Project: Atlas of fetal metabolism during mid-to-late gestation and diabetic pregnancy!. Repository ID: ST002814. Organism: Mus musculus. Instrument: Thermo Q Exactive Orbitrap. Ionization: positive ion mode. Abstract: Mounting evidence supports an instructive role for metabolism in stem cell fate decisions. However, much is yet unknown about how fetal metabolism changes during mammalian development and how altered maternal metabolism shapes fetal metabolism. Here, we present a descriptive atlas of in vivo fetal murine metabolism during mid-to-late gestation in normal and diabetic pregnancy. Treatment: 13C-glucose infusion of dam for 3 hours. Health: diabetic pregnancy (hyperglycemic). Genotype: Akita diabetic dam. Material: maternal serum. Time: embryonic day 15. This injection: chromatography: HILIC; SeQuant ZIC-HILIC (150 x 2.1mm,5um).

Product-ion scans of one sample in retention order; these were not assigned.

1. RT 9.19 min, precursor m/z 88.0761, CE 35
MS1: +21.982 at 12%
dominant, above 25% of base peak: [72.0814]
intermediate, 5-25%: [53.0665 / 58.3311 / 68.7247 / 70.5301 / 74.8904 / 79.8150]

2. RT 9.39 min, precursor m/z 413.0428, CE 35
dominant, above 25% of base peak: [315.0661]
intermediate, 5-25%: [73.9665 / 121.8503 / 123.0416 / 166.1853 / 229.0677 / 255.0481 / 273.0594 / 289.0899 / 293.0117 / 296.2015]

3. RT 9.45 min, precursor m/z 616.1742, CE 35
dominant, above 25% of base peak: [557.1624 / 616.1752]
intermediate, 5-25%: [61.9074 / 498.1502]
minor, below 5%: [543.1465]

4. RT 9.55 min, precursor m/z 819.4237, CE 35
dominant, above 25% of base peak: [91.2864]
intermediate, 5-25%: [57.7881 / 60.1441 / 69.2971 / 70.7592 / 76.4436 / 86.7905 / 99.5608 / 213.2989 / 216.9427 / 314.4300 / 399.5248 / 460.6115 / 559.5011]

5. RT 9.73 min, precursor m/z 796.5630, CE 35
dominant, above 25% of base peak: [91.2870 / 212.0949 / 739.8905]
intermediate, 5-25%: [63.3418 / 71.4786 / 79.4349 / 81.3740 / 98.7455 / 104.8085 / 310.1073]

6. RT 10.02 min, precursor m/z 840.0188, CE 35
dominant, above 25% of base peak: [86.0974 / 89.6078 / 90.7531 / 91.2868 / 97.2683 / 112.8261 / 129.1022 / 134.2976 / 157.6861 / 300.6069 / 345.4905 / 473.8063]

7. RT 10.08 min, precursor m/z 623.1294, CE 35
dominant, above 25% of base peak: [243.0637 / 261.0768 / 287.0533 / 305.0639 / 331.0447]
intermediate, 5-25%: [121.8834 / 132.0087 / 164.0246 / 225.0549 / 269.0451 / 310.0743 / 337.6775]

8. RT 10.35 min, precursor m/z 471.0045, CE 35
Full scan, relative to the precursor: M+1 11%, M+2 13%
dominant, above 25% of base peak: [155.8992 / 172.9016 / 173.9097]
intermediate, 5-25%: [59.9491 / 70.0660 / 93.9276 / 98.0846 / 128.0708 / 142.9387 / 191.9212 / 209.9322 / 232.9469 / 274.0100 / 289.9690 / 299.9903 / 300.9745 / 331.9789 / 334.0326 / 360.0112 / 404.0025]

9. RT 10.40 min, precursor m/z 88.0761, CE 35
dominant, above 25% of base peak: [72.0814]
intermediate, 5-25%: [58.2772 / 75.7570 / 83.2283]

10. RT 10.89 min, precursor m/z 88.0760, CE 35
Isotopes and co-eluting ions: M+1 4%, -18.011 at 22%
dominant, above 25% of base peak: [54.0314 / 55.7738 / 57.4427 / 72.0813]

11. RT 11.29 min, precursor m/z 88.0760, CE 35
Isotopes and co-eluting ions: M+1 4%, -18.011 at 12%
dominant, above 25% of base peak: [51.3516 / 56.0446 / 61.4435 / 72.0810]

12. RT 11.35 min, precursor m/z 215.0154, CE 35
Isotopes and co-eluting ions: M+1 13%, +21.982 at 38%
dominant, above 25% of base peak: [95.9618 / 113.1040 / 120.8590 / 215.0161]

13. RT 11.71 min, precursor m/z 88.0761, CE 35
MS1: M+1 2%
dominant, above 25% of base peak: [61.3593 / 70.2630 / 70.2667 / 70.3853 / 72.0814]
intermediate, 5-25%: [54.4310 / 54.9458 / 61.0829 / 61.2335]

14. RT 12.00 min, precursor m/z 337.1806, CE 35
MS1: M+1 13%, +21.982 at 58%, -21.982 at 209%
dominant, above 25% of base peak: [191.0762]

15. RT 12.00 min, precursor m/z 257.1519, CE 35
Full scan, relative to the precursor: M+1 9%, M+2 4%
dominant, above 25% of base peak: [212.0946]

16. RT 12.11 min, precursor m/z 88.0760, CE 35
dominant, above 25% of base peak: [69.7199 / 72.0813]
intermediate, 5-25%: [72.9710]

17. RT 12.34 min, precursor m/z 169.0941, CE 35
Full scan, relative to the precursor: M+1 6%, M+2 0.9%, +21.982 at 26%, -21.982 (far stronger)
dominant, above 25% of base peak: [169.0943]
intermediate, 5-25%: [152.0683]

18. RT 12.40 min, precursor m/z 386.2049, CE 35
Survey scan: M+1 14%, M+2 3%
dominant, above 25% of base peak: [175.1186 / 212.0945]
intermediate, 5-25%: [116.0710]
minor, below 5%: [60.0563 / 70.0658 / 157.1085 / 158.0928 / 212.1152]

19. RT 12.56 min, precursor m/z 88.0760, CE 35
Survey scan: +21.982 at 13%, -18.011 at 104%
dominant, above 25% of base peak: [56.4285 / 57.5762 / 60.4631 / 69.8783 / 72.0814 / 74.9302]

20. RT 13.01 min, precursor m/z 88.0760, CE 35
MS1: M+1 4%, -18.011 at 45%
dominant, above 25% of base peak: [63.4787 / 66.5893 / 72.0815 / 79.0723 / 81.4617]

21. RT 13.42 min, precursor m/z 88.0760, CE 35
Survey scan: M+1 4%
dominant, above 25% of base peak: [53.7158 / 55.0793 / 55.5777 / 64.7859 / 72.0815 / 74.9630]

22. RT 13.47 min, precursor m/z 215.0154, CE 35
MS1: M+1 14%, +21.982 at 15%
dominant, above 25% of base peak: [174.9646 / 202.0179 / 209.8581]

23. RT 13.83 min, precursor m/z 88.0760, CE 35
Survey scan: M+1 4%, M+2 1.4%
dominant, above 25% of base peak: [72.0814 / 85.3027]

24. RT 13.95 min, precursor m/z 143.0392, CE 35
dominant, above 25% of base peak: [120.0236]
intermediate, 5-25%: [97.0081]
minor, below 5%: [98.0605 / 116.1562 / 124.9380]

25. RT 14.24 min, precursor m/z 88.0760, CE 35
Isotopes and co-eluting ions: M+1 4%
dominant, above 25% of base peak: [60.2163 / 72.0814 / 83.4279]
intermediate, 5-25%: [51.7536]

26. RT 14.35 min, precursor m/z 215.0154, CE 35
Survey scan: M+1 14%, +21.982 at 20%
dominant, above 25% of base peak: [51.6263 / 91.2854 / 154.6418 / 191.0043]

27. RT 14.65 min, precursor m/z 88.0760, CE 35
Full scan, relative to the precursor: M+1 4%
dominant, above 25% of base peak: [51.6896 / 57.6479 / 67.3520 / 72.0815]
intermediate, 5-25%: [50.2215 / 82.5461]

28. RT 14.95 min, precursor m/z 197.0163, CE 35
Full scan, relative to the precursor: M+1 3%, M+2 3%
dominant, above 25% of base peak: [174.0004 / 174.9845]
intermediate, 5-25%: [89.4402 / 152.6408 / 192.0120]
minor, below 5%: [63.1347]

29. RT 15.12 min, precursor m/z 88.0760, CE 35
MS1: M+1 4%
dominant, above 25% of base peak: [72.0814 / 80.0666 / 80.3004]
intermediate, 5-25%: [60.8425 / 76.2391]

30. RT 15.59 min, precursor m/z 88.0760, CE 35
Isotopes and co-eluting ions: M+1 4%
dominant, above 25% of base peak: [72.0814]
intermediate, 5-25%: [50.8494 / 51.5053 / 81.4902]

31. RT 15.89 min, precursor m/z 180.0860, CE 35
dominant, above 25% of base peak: [62.1975 / 70.7497 / 91.8258 / 92.6107 / 95.2091 / 114.6877 / 156.9855 / 174.9855]

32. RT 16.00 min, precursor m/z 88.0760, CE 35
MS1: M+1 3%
dominant, above 25% of base peak: [72.0815]
intermediate, 5-25%: [54.0480 / 58.4333 / 60.2481 / 62.1330 / 66.4826 / 72.7559]

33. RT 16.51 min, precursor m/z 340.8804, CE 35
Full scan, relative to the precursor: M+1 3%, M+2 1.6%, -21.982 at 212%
dominant, above 25% of base peak: [128.9533]
minor, below 5%: [234.9170]

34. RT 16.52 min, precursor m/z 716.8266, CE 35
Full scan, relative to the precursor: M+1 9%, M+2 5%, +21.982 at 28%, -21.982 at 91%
dominant, above 25% of base peak: [128.9533 / 446.8451]
intermediate, 5-25%: [464.8551 / 486.8365]
minor, below 5%: [340.8828]

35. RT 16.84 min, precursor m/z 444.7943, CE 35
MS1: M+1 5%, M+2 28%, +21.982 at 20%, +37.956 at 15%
dominant, above 25% of base peak: [176.8749]
intermediate, 5-25%: [160.9010 / 282.8386]

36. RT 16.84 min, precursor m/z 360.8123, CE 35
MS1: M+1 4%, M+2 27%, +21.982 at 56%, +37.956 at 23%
dominant, above 25% of base peak: [176.8749]
intermediate, 5-25%: [160.9009]

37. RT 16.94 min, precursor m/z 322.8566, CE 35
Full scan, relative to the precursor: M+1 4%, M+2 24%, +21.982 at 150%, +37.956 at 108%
dominant, above 25% of base peak: [160.9010 / 176.8749]
intermediate, 5-25%: [94.9299]

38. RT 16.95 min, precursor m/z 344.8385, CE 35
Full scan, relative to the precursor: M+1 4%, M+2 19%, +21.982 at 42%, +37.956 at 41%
dominant, above 25% of base peak: [160.9009 / 176.8749]
minor, below 5%: [144.9271]

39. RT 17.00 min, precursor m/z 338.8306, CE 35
dominant, above 25% of base peak: [176.8749]
intermediate, 5-25%: [160.9010]
minor, below 5%: [94.9298]

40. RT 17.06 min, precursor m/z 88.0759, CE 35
dominant, above 25% of base peak: [72.0815]
intermediate, 5-25%: [54.2284 / 77.5834]

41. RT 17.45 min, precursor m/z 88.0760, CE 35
dominant, above 25% of base peak: [72.0813]
intermediate, 5-25%: [50.1585 / 50.2988 / 52.8326 / 56.8685]

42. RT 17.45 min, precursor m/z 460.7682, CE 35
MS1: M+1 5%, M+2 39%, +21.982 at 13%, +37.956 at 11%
dominant, above 25% of base peak: [176.8750]
intermediate, 5-25%: [160.9011 / 298.8128]

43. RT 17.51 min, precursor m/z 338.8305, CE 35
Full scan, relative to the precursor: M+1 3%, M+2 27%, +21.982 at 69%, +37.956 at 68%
dominant, above 25% of base peak: [176.8749]
minor, below 5%: [94.9299]

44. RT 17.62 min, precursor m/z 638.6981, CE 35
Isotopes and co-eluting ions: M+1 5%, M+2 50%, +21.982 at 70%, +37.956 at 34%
dominant, above 25% of base peak: [176.8749]
intermediate, 5-25%: [314.7864]
minor, below 5%: [176.8516]

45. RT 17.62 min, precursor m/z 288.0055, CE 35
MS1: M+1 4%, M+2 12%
dominant, above 25% of base peak: [55.9477 / 74.0241 / 119.0859 / 160.2054 / 243.9821]

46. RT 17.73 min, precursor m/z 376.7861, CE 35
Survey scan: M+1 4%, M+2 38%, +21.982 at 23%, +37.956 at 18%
dominant, above 25% of base peak: [176.8749]

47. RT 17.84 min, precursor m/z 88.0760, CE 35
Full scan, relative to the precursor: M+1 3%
dominant, above 25% of base peak: [50.0327 / 72.0812]

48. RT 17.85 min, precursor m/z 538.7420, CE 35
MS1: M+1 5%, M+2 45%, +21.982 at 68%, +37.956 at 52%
dominant, above 25% of base peak: [176.8749]
intermediate, 5-25%: [314.7874]
minor, below 5%: [178.8738]

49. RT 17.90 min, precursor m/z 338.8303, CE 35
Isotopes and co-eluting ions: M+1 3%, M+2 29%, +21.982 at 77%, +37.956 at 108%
dominant, above 25% of base peak: [176.8749]
minor, below 5%: [94.9298]

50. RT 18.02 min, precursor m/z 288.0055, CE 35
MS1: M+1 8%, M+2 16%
dominant, above 25% of base peak: [105.7511 / 119.9718 / 243.9806]

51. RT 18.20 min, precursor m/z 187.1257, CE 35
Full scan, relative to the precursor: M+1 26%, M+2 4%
dominant, above 25% of base peak: [83.0862 / 88.0220 / 187.1264]
intermediate, 5-25%: [138.0309]

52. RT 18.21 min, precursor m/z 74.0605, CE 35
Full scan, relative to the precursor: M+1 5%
dominant, above 25% of base peak: [55.1623 / 55.3613 / 66.3255]

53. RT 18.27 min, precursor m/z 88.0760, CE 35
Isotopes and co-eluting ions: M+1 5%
dominant, above 25% of base peak: [55.2490 / 72.0815 / 72.2706]

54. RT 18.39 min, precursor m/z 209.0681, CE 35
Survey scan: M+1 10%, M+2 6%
dominant, above 25% of base peak: [53.5043 / 58.7441 / 73.9209 / 82.7227 / 111.9578 / 114.7211 / 114.7293 / 118.3880 / 159.4187 / 178.3237]

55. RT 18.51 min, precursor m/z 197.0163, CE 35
dominant, above 25% of base peak: [174.0006 / 174.9846]
intermediate, 5-25%: [74.8822 / 145.0289]

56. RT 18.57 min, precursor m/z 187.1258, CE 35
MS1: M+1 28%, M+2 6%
dominant, above 25% of base peak: [83.0861 / 88.0219 / 146.9252 / 187.1266]
intermediate, 5-25%: [115.1198]

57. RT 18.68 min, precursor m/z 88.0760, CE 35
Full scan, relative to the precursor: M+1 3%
dominant, above 25% of base peak: [72.0814]
intermediate, 5-25%: [53.2612 / 72.0889 / 80.5449]

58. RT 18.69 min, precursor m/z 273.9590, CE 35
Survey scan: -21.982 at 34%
dominant, above 25% of base peak: [55.5754 / 58.6891 / 60.6033 / 62.9079 / 68.6988 / 72.4747 / 91.2853 / 102.5598 / 216.3021 / 256.9341]

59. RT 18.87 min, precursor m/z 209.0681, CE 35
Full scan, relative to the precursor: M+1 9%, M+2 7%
dominant, above 25% of base peak: [51.5785 / 59.5792 / 66.1971 / 82.6999 / 91.2873 / 95.3021 / 99.7233 / 113.0877]

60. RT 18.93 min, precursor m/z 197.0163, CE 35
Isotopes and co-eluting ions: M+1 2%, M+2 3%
dominant, above 25% of base peak: [174.0006 / 174.9845]
intermediate, 5-25%: [192.0120]
minor, below 5%: [66.0323 / 85.9140 / 90.9552 / 164.9471]
